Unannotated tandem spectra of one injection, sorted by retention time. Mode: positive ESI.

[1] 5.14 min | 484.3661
103.039	12
114.101	12
141.993	12
171.140	11
189.139	11
225.158	12
263.155	11
353.330	13
391.146	16
428.405	13
467.333	13
478.781	12
481.280	15
484.365	100

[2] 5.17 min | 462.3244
105.068	10
136.898	8
177.010	8
257.149	10
275.160	8
339.262	8
389.302	9
403.242	25
411.279	9
435.324	8
447.416	8
452.452	8
455.700	10
462.320	100

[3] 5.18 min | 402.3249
76.035	10
179.092	11
220.051	9
270.242	14
271.245	11
294.069	9
314.140	10
331.198	11
369.167	11
374.285	11
387.238	10
400.235	9
400.285	18
402.320	100

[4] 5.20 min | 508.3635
110.008	29
188.065	25
265.125	27
299.173	24
385.405	28
427.310	26
467.802	27
473.380	24
489.325	24
490.356	26
494.262	25
499.232	28
505.347	67
508.360	100

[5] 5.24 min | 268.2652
123.129	6
151.114	6
162.095	4
163.973	5
166.126	5
177.975	7
181.092	5
201.151	4
207.196	6
222.117	6
236.111	4
250.249	5
259.132	5
268.263	100

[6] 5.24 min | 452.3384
145.100	64
189.098	100
269.191	80
295.152	92
325.741	75
340.256	66
393.304	84
394.311	64
414.310	88
433.247	66
433.284	69
437.287	92
449.251	64
449.289	66

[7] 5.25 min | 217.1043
113.961	9
136.120	14
141.089	14
160.087	18
167.004	10
167.027	7
167.063	9
167.887	7
174.086	13
194.112	15
200.181	8
200.956	10
215.085	11
217.105	100

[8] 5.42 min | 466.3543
105.072	26
139.075	11
233.151	12
267.111	13
311.279	12
339.676	12
357.201	11
397.223	12
402.911	11
464.206	12
464.266	18
464.296	11
464.342	11
466.351	100

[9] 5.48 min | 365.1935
136.924	54
154.929	45
248.997	63
249.126	44
270.299	41
277.144	52
295.210	49
308.267	52
318.884	51
323.128	46
347.292	43
363.214	62
363.298	52
365.195	100

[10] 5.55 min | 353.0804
107.086	38
127.084	44
210.125	36
251.197	35
295.156	35
303.051	35
311.126	100
313.124	36
313.181	41
332.187	44
335.187	36
351.079	41
351.218	51
351.288	36

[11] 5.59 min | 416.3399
118.016	7
128.071	6
144.104	6
200.192	7
278.132	6
301.097	6
312.287	6
354.217	6
355.263	7
359.116	6
375.256	6
414.263	7
414.322	11
416.336	100

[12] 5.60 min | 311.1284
105.072	24
109.062	30
121.099	33
135.056	28
142.936	94
191.035	32
195.103	23
254.082	33
275.199	31
292.195	26
300.772	26
308.745	29
309.128	27
311.126	100

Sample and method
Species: Homo sapiens
Acquired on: maXis
Preparation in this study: Moist swabs (50% ethanol), extracted in ethanol-water (1:1); reverse-phase C18 LC, ESI positive, Bruker maXis Impact MS/MS.
Clinical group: healthy
Material: skin swab
Method: electrospray ionization (positive), C18 reverse phase, maXis Impact
Extract: ethanol-water (1:1)
Title: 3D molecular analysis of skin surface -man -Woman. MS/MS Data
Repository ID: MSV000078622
